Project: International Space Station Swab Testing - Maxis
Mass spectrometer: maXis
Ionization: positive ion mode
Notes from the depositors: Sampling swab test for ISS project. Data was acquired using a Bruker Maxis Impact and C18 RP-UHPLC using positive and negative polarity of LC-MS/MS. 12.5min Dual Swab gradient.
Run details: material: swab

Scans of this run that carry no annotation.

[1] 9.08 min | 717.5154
mz,intensity
117.0935,100
157.1045,32
157.1259,24
175.1349,59
233.1781,37
313.2050,24
331.2143,30
389.2565,70
447.2974,70
505.3405,67
563.3856,49
599.4364,33
621.4259,45
679.4709,27

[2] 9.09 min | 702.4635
mz,intensity
87.0458,2
99.0817,2
108.0884,1
115.0771,2
117.0929,6
157.1248,2
175.1360,3
337.1148,1
365.1385,3
698.9771,17
699.4833,54
699.9863,42
700.4875,17
702.4607,100

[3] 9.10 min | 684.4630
mz,intensity
87.0468,2
115.0777,3
117.0928,1
366.1427,1
387.2430,1
447.3007,1
661.4573,6
661.9619,5
662.4621,2
680.9507,32
681.4495,24
681.9518,7
682.4525,3
684.4607,100

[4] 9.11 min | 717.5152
mz,intensity
117.0934,100
157.1242,29
175.1349,71
186.1266,27
233.1775,35
313.2028,28
331.2152,42
389.2556,85
447.2985,87
448.3013,25
505.3406,76
563.3850,59
621.4259,53
679.4706,55

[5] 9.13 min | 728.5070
mz,intensity
117.0932,1
175.1362,1
389.2564,1
447.2991,1
505.3421,1
563.3889,1
621.4299,1
679.4708,1
724.9756,2
725.4802,2
725.9803,1
728.5071,100

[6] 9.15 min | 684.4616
mz,intensity
267.0183,2
313.0204,2
366.1474,2
367.1501,2
661.4600,7
661.9618,6
662.4631,3
680.4503,3
680.9520,48
681.4514,39
681.9542,11
682.4626,4
682.9586,2
684.4625,100

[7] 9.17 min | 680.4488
mz,intensity
101.0632,5
117.0912,1
121.0657,2
337.1099,30
338.1131,7
365.1405,55
366.1450,10
367.1499,3
661.4554,2
661.9686,2
677.4733,5
677.9578,2
678.4598,3
680.4473,100

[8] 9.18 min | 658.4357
mz,intensity
133.0886,2
177.1130,2
252.2706,2
264.2699,4
270.2798,2
282.2831,10
283.2857,3
300.2921,3
389.2561,1
638.6180,5
639.6200,3
655.4655,8
656.6347,2
658.4337,100

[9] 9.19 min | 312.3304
mz,intensity
88.0772,6
95.0882,2
97.0688,2
97.1056,3
102.0929,5
105.0369,9
116.1104,3
135.0844,2
149.0617,12
172.1780,1
214.2160,1
220.8701,1
242.2534,2
312.3300,100

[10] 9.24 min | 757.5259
mz,intensity
117.0935,2
157.1236,1
175.1362,1
389.2556,1
447.2993,1
505.3409,1
563.3827,1
621.4242,1
679.4577,1
729.0098,1
753.9969,2
754.5109,3
755.5122,1
757.5261,100

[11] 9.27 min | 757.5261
mz,intensity
117.0938,1
175.1337,1
389.2545,1
447.2967,1
505.3371,1
563.3842,1
621.4271,1
679.4607,1
754.5060,1
757.5256,100

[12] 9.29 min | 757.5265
mz,intensity
117.0933,1
389.2551,1
447.2989,1
505.3392,1
621.4256,1
679.4689,1
757.5258,100

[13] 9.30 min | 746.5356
mz,intensity
115.0771,17
117.0928,57
175.1351,41
233.1778,25
313.2019,18
331.2136,18
389.2542,44
447.2983,57
505.3402,49
563.3826,39
621.4247,36
679.4697,26
737.5109,25
744.8503,100

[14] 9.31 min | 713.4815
mz,intensity
87.0478,1
115.0773,2
117.0939,1
262.2561,1
284.8158,1
447.3083,1
679.4686,1
690.4782,7
690.9789,3
691.4785,2
709.9682,3
710.4219,1
710.4765,3
713.4803,100

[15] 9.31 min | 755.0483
mz,intensity
117.0928,95
157.1073,39
175.1328,66
186.1277,53
233.1776,41
331.2122,42
389.2559,96
447.2991,100
448.3022,46
505.3370,75
563.3807,66
621.4235,59
679.4691,59
737.5080,47

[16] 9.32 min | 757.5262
mz,intensity
117.0927,1
175.1348,1
389.2555,1
447.2971,1
505.3404,1
563.3833,1
621.4224,1
737.5139,1
757.5259,100

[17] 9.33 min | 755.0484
mz,intensity
117.0930,83
157.1045,39
175.1358,68
186.1263,45
233.1767,35
313.2018,39
389.2541,88
447.2968,100
505.3414,67
563.3828,75
621.4261,60
679.4653,53
737.5142,49
753.4988,36

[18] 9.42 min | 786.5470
mz,intensity
117.0927,2
175.1339,1
260.2438,1
447.2961,1
505.3415,1
563.3793,1
588.5394,1
622.4285,1
679.4680,1
756.5238,1
757.5275,3
758.0307,2
758.5239,1
786.5474,100

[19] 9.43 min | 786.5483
mz,intensity
117.0912,1
175.1349,1
186.1257,1
447.2958,1
505.3408,1
563.3885,1
621.4310,1
737.5035,1
757.5185,1
758.0295,1
786.5463,100

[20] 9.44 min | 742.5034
mz,intensity
115.0771,4
117.0929,3
175.1343,3
389.2555,4
447.2980,4
467.3102,3
505.3380,4
563.3813,3
621.4243,3
679.4620,4
719.4944,4
720.5091,3
737.5097,3
742.5029,100

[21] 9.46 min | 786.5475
mz,intensity
117.0934,1
175.1355,1
186.1255,1
389.2557,1
447.2966,1
505.3387,1
563.3833,1
621.4261,1
679.4658,1
737.5098,1
786.5469,100

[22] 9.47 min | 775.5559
mz,intensity
117.0927,100
157.1054,32
175.1356,79
186.1263,33
233.1771,50
331.2139,33
389.2563,86
447.2972,84
448.3005,28
505.3399,80
563.3840,68
621.4241,67
679.4694,50
737.5122,52

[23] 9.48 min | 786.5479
mz,intensity
117.0937,1
389.2551,1
447.2967,1
505.3401,1
563.3837,1
621.4259,1
679.4666,1
786.5475,100

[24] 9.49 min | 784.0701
mz,intensity
117.0927,95
157.1043,38
157.1249,33
175.1354,55
186.1249,38
233.1780,39
313.2007,29
389.2573,70
447.2968,100
505.3414,77
563.3829,71
621.4230,72
679.4647,53
737.5074,57

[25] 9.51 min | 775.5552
mz,intensity
115.0771,34
117.0926,89
157.1054,32
175.1346,68
186.1259,32
233.1776,33
331.2126,31
389.2541,80
447.2969,100
505.3399,79
563.3825,64
621.4242,62
679.4675,55
737.5090,45

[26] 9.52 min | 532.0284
mz,intensity
174.0744,3
184.8914,5
191.0242,3
203.1071,3
211.0271,4
305.0966,4
307.1133,3
337.1100,3
363.1980,3
530.0307,4
532.0261,100

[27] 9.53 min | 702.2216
mz,intensity
223.0661,39
225.0458,13
267.0020,12
281.0551,18
285.0131,26
299.0643,27
355.0733,100
356.0757,24
357.0742,20
359.0339,25
360.0320,12
365.1451,13
371.1034,31
429.0913,17

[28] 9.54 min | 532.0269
mz,intensity
80.9505,4
117.0956,3
175.0730,4
184.8890,6
196.8705,3
203.1068,3
232.1124,3
261.1392,5
363.1804,4
447.2998,3
532.0275,100

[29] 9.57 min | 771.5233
mz,intensity
115.0771,29
117.0926,32
175.1346,24
313.2010,11
331.2129,13
389.2554,28
445.2791,12
447.2964,35
505.3399,26
563.3822,24
621.4229,22
679.4679,20
737.5102,20
771.5217,100

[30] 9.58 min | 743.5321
mz,intensity
115.0772,40
117.0936,100
175.1351,56
186.1257,51
389.2518,49
438.2867,33
448.3009,35
496.3361,38
505.3412,36
563.3897,33
621.4225,41
679.4660,42
737.5036,45
741.5061,32

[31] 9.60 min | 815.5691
mz,intensity
117.0928,1
157.1243,1
175.1345,1
447.2945,2
621.4289,1
679.4823,1
737.5137,1
764.1967,1
786.0525,1
786.5461,5
787.0479,5
787.5559,2
788.0564,1
815.5674,100

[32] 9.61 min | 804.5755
mz,intensity
117.0927,100
157.1217,34
175.1352,100
186.1260,51
233.1764,53
331.2114,43
389.2547,69
447.2971,99
505.3415,67
563.3823,89
621.4221,59
679.4685,56
737.5069,55
795.5533,37

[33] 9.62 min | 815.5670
mz,intensity
117.0923,1
389.2596,1
447.2967,1
563.3829,1
621.4229,1
679.4701,1
737.5199,1
764.5298,1
786.5463,2
787.0477,1
787.5518,1
815.5679,100

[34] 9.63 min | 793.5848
mz,intensity
87.0462,28
99.0823,27
101.0978,11
108.0875,66
115.0767,35
117.0925,77
137.1076,24
157.1249,35
166.1302,12
175.1343,100
233.1765,35
291.2182,17
349.2615,11
367.2725,14

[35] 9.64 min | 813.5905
mz,intensity
117.0915,99
157.1059,48
175.1341,70
233.1786,49
331.2095,43
389.2530,70
447.2977,86
505.3384,63
563.3830,100
621.4279,74
679.4661,63
737.5093,49
786.5472,43
795.5485,48

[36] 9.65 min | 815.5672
mz,intensity
117.0930,1
175.1354,1
389.2537,1
447.2974,1
505.3388,1
563.3802,1
621.4231,1
679.4647,1
737.5122,1
815.5666,100

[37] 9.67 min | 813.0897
mz,intensity
117.0928,74
157.1047,36
175.1341,79
186.1263,76
389.2537,83
447.2979,100
505.3385,97
506.3374,34
563.3813,78
621.4233,81
622.4282,33
679.4680,54
737.5101,61
795.5494,43

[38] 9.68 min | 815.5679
mz,intensity
117.0935,1
175.1349,1
389.2545,1
447.2962,1
505.3398,1
563.3838,1
621.4233,1
679.4702,1
737.5093,1
815.5677,100

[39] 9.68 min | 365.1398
mz,intensity
82.9469,6
149.0249,5
179.1009,5
243.1029,9
284.2969,18
285.2985,7
307.1500,4
363.1859,4
363.2184,6
365.1389,100

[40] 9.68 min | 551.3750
mz,intensity
156.0804,1
156.1030,2
174.0737,3
247.0483,1
249.0684,1
313.2041,1
365.1440,1
389.2527,2
445.2802,1
447.2975,2
467.8151,1
505.3408,2
549.4251,1
551.3746,100

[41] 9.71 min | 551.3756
mz,intensity
109.0988,1
123.0421,1
156.1047,1
174.0742,1
273.1764,1
331.2140,1
337.1069,1
351.2238,1
389.2545,2
423.2076,1
447.3036,2
505.3398,1
549.3684,1
551.3738,100

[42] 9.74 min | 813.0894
mz,intensity
115.0767,34
117.0924,77
175.1349,50
186.1254,41
233.1763,37
313.2017,34
389.2555,82
447.2988,74
505.3394,86
563.3795,76
621.4241,100
679.4656,66
737.5065,54
795.5511,46

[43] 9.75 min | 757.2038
mz,intensity
117.0925,46
380.2507,55
389.2551,37
409.2733,71
438.2899,56
438.7935,43
447.2965,50
467.3142,100
467.8138,45
496.3359,66
496.8350,44
505.3399,33
525.3516,53
554.3752,39

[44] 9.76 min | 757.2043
mz,intensity
117.0924,41
175.1351,49
380.2537,57
389.2543,53
409.2712,72
438.2922,89
438.7931,38
447.2954,61
467.3119,100
467.8157,42
496.3339,97
525.3522,85
554.3771,43
583.3978,38

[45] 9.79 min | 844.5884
mz,intensity
117.0928,2
175.1373,1
337.1104,1
447.2979,1
505.3405,1
563.3864,1
621.4318,1
679.4672,1
737.4992,1
795.5444,1
815.5640,4
816.0668,5
816.5737,2
844.5883,100

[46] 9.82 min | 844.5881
mz,intensity
117.0920,1
157.1246,1
175.1344,1
244.1691,1
389.2557,1
447.2923,1
505.3365,1
563.3810,1
621.4299,1
679.4648,1
737.5063,1
815.5702,1
816.0704,1
844.5880,100

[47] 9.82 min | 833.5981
mz,intensity
115.0777,31
117.0932,100
157.1240,39
175.1348,78
186.1259,52
233.1773,41
389.2549,88
447.2974,99
505.3380,74
563.3821,78
621.4262,70
679.4675,50
737.5092,55
795.5528,38

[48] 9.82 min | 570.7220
mz,intensity
81.0339,1
128.0729,1
158.0832,4
176.0928,2
261.1119,2
337.1119,2
389.2519,2
505.3378,2
506.3418,1
552.4652,1
553.4525,1
563.3847,1
568.5679,1
570.7209,100

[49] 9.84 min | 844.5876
mz,intensity
117.0920,1
175.1335,1
186.1257,1
389.2542,1
447.2947,1
505.3401,1
563.3860,1
621.4219,1
622.4285,1
679.4653,1
737.5048,1
844.5883,100

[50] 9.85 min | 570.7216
mz,intensity
175.1327,1
261.1169,1
313.1986,1
331.2138,1
342.7717,1
371.2427,1
389.2557,1
409.2707,1
438.2938,1
447.2945,2
505.3358,1
563.3753,2
569.0456,1
570.7213,100

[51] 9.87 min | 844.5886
mz,intensity
117.0930,1
175.1347,1
186.1254,1
389.2545,1
447.2973,1
505.3387,1
563.3813,1
621.4233,1
679.4661,1
737.5096,1
795.5495,1
844.5886,100

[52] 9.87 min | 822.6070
mz,intensity
87.0463,38
99.0823,23
108.0876,78
115.0772,45
117.0927,100
137.1080,38
157.1243,39
166.1290,23
175.1355,89
233.1776,39
367.2717,18
764.1958,31
764.5346,41
764.8661,27

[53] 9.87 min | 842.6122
mz,intensity
117.0933,59
157.1056,29
175.1351,52
186.1255,54
233.1777,30
389.2562,71
447.2964,100
505.3393,79
563.3813,85
621.4246,94
622.4285,32
679.4664,78
737.5084,57
795.5530,52

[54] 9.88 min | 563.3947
mz,intensity
117.0936,23
175.1343,14
313.2036,12
380.2473,19
389.2573,36
390.2580,15
409.2758,17
438.2953,24
447.2932,29
467.3121,18
496.3348,15
505.3417,24
561.4159,100
563.4006,12

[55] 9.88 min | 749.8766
mz,intensity
108.0884,81
115.0783,54
117.0926,100
137.1080,34
157.1237,59
166.1297,41
175.1351,87
186.1251,38
233.1759,56
447.3011,40
505.3379,41
563.3788,33
621.4230,34
737.5052,32

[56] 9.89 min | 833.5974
mz,intensity
117.0926,99
157.1056,36
157.1234,39
175.1350,86
186.1258,44
233.1768,42
389.2555,92
447.2972,100
505.3392,92
563.3811,81
621.4249,87
679.4663,72
737.5086,66
795.5505,53

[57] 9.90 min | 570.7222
mz,intensity
138.0919,1
156.1030,1
174.1121,1
175.1333,1
331.2129,1
389.2540,1
438.2883,1
438.7878,1
447.3023,1
505.3384,1
563.3835,1
568.4971,1
569.0579,1
570.7221,100

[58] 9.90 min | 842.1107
mz,intensity
117.0933,78
157.1049,41
157.1227,41
175.1349,74
186.1265,61
233.1764,44
389.2535,82
447.2979,100
505.3400,86
563.3848,90
621.4267,82
679.4646,87
737.5081,64
795.5510,57

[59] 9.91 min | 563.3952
mz,intensity
117.0917,21
313.2001,20
331.2119,30
371.2441,21
380.2504,34
380.7492,27
389.2559,47
409.2720,40
438.2902,40
438.7911,20
447.2954,61
467.3133,48
505.3433,27
561.4160,100

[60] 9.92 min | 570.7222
mz,intensity
138.0932,2
156.1054,1
174.1141,1
175.1346,1
331.2120,1
389.2568,1
447.2944,1
505.3421,1
550.4910,1
563.3832,1
564.3814,1
568.5002,2
569.0538,1
570.7220,100

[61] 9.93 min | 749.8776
mz,intensity
108.0871,100
115.0770,59
117.0927,78
137.1078,42
157.1228,47
166.1278,46
175.1343,86
195.1502,39
233.1777,61
447.2953,55
505.3381,46
563.3855,40
621.4229,44
737.5114,43

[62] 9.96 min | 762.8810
mz,intensity
117.0918,50
157.1047,53
380.2515,73
389.2555,51
409.2672,81
438.2901,90
447.2980,62
467.3126,100
496.3339,78
505.3408,67
525.3572,97
563.3832,53
679.4625,52
737.5079,61

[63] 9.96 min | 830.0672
mz,intensity
115.0771,14
117.0926,33
157.1231,11
175.1342,24
233.1768,15
389.2542,28
447.2972,31
505.3391,26
563.3805,25
621.4246,23
679.4645,26
737.5096,20
795.5492,17
830.0646,100

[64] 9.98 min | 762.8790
mz,intensity
117.0931,71
175.1345,52
380.2509,59
389.2577,50
409.2698,57
438.2897,70
447.3044,51
467.3111,100
467.8148,57
496.3329,100
496.8325,59
525.3536,61
563.3862,53
679.4624,65

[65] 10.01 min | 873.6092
mz,intensity
99.0827,1
117.0922,1
175.1359,1
389.2545,1
447.2962,1
505.3406,1
563.3796,1
621.4298,1
679.4682,1
737.5108,1
844.5906,2
845.0946,1
845.5885,1
873.6085,100

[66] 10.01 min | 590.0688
mz,intensity
115.0779,1
157.1265,1
174.0741,1
331.2176,1
365.1377,1
389.2558,1
409.2711,1
438.2972,1
447.3017,1
503.3187,1
505.3357,2
563.3767,1
588.3926,1
590.0685,100

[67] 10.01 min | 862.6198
mz,intensity
117.0928,100
157.1059,46
157.1229,58
175.1355,91
186.1263,58
233.1764,72
389.2536,86
447.2972,89
505.3400,85
563.3790,90
621.4219,79
679.4664,87
737.5073,69
795.5458,50

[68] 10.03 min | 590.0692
mz,intensity
81.0353,1
117.0931,1
313.2056,1
331.2047,1
389.2592,1
409.2753,1
409.7694,1
447.2996,1
467.3043,1
505.3366,2
525.3491,1
563.3822,1
590.0690,100

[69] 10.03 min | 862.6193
mz,intensity
117.0924,85
175.1344,80
186.1264,37
233.1760,42
331.2113,33
389.2541,69
447.2961,100
505.3380,70
563.3816,70
621.4255,61
679.4683,75
737.5092,61
795.5524,43
853.5895,34

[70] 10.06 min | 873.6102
mz,intensity
117.0928,1
157.1036,1
175.1348,1
186.1254,1
389.2552,1
447.2957,1
505.3376,1
563.3800,1
621.4246,1
679.4651,1
680.4711,1
737.5069,1
795.5550,1
873.6090,100

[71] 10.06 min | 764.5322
mz,intensity
117.0929,1
380.2454,1
389.2498,1
409.2704,2
438.2925,2
467.3109,2
496.3342,2
496.8329,1
525.3538,2
554.3754,1
583.3953,1
679.4664,1
737.5081,1
764.5312,100

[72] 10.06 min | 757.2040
mz,intensity
117.0930,49
175.1350,42
380.2484,64
389.2550,55
409.2698,94
409.7719,49
438.2925,100
447.2957,56
467.3125,79
467.8119,57
496.3330,86
525.3541,71
525.8566,41
554.3730,53

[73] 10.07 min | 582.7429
mz,intensity
117.0939,47
175.1339,33
351.2278,30
371.2440,38
380.2475,47
380.7514,35
389.2549,85
409.2690,68
438.2902,55
447.2955,100
467.3117,35
467.8160,32
496.3337,46
505.3379,39

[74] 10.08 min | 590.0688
mz,intensity
117.0937,1
186.1268,1
389.2557,1
409.2641,1
438.2943,1
447.2978,2
496.3305,1
505.3362,1
563.3799,1
590.0690,100

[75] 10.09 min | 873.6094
mz,intensity
117.0931,1
175.1342,1
186.1260,1
389.2559,1
447.2944,1
505.3373,1
563.3846,1
621.4229,1
679.4648,1
737.5102,1
738.5145,1
795.5500,1
853.5951,1
873.6093,100

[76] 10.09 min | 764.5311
mz,intensity
186.1254,1
389.2551,1
409.2681,2
438.2906,1
447.2956,1
467.3113,2
467.8149,1
496.3339,2
505.3393,1
525.3538,1
554.3718,1
679.4615,1
737.5047,1
764.5310,100

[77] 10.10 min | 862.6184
mz,intensity
117.0927,100
157.1050,48
157.1235,51
175.1339,85
186.1265,53
233.1765,52
389.2538,91
447.2952,84
505.3384,92
563.3802,82
621.4232,74
679.4656,78
737.5086,70
795.5488,61

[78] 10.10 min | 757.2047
mz,intensity
117.0926,55
380.2502,60
389.2548,42
409.2705,73
438.2918,89
438.7933,58
447.2957,58
467.3128,94
467.8149,54
496.3329,100
496.8342,55
525.3542,71
554.3750,53
583.3958,54

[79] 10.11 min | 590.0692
mz,intensity
117.0935,1
389.2533,1
409.2691,1
438.2894,1
447.2962,1
467.3101,1
505.3396,1
563.3774,1
590.0681,100

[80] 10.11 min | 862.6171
mz,intensity
117.0924,100
157.1044,38
175.1353,72
233.1776,38
389.2556,85
447.2965,77
505.3378,70
563.3806,65
621.4228,81
679.4650,79
737.5093,61
795.5494,46
859.0869,54
859.5886,45

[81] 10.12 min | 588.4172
mz,intensity
115.0770,37
117.0917,35
313.2020,36
331.2114,33
380.2486,36
380.7481,32
389.2526,100
409.2716,40
438.2918,69
447.2977,91
496.3344,45
505.3394,46
558.0239,31
563.3801,52

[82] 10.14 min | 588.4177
mz,intensity
117.0940,53
175.1339,32
313.1992,41
331.2082,34
371.2426,37
389.2566,100
409.2692,62
438.2876,34
447.2967,100
467.3115,25
496.3311,45
505.3406,83
506.3400,31
563.3834,47

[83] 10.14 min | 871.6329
mz,intensity
99.0818,38
117.0923,72
175.1347,72
186.1249,67
233.1751,44
389.2539,71
447.2973,98
505.3382,78
563.3804,100
621.4254,77
679.4625,65
737.5089,98
795.5534,49
853.5891,40

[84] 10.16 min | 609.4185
mz,intensity
203.0961,1
313.2042,1
337.1048,2
380.2440,2
400.7756,2
438.2981,1
447.3050,2
467.3033,1
505.3447,2
590.1009,2
590.4005,1
606.3949,2
607.5024,2
609.4162,100

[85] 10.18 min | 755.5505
mz,intensity
117.0931,37
380.2498,54
389.2535,49
409.2693,100
409.7726,47
438.2906,94
438.7917,40
447.2963,59
467.3112,94
467.8124,42
496.3338,84
525.3519,45
554.3731,36
554.8782,38

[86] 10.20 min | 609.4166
mz,intensity
117.0923,1
186.1228,1
337.1070,1
380.2423,1
389.2554,1
409.2716,2
409.7728,1
438.2943,1
447.2950,2
467.3083,1
496.3356,1
505.3353,1
563.3744,1
609.4159,100

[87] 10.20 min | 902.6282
mz,intensity
117.0912,1
157.1061,1
175.1329,2
447.2980,2
505.3400,1
563.3777,1
621.4276,2
622.4323,1
679.4658,2
853.5770,1
873.6024,2
874.1049,2
874.6134,1
902.6296,100

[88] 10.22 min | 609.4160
mz,intensity
117.0933,1
313.2004,1
331.2114,1
380.7529,1
389.2517,2
409.2666,1
438.2901,1
438.7936,1
447.2954,3
467.3119,1
496.3360,1
505.3397,2
563.3846,2
609.4156,100

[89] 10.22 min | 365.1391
mz,intensity
100.0773,9
109.0679,5
123.0448,9
128.1081,5
133.1050,6
135.1180,8
193.0867,7
243.0958,11
363.1792,5
365.1381,100

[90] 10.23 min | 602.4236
mz,intensity
117.0916,38
175.1339,34
186.1245,34
331.2118,36
380.2483,45
389.2558,100
409.7709,38
438.2890,66
438.7948,44
447.2986,86
467.3113,52
505.3402,42
525.3541,38
563.3871,31

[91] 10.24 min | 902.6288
mz,intensity
117.0940,1
157.1053,1
175.1320,1
186.1263,2
215.1471,1
389.2551,1
447.2980,2
505.3373,1
563.3813,2
621.4310,2
679.4661,2
680.4750,1
795.5490,1
902.6299,100
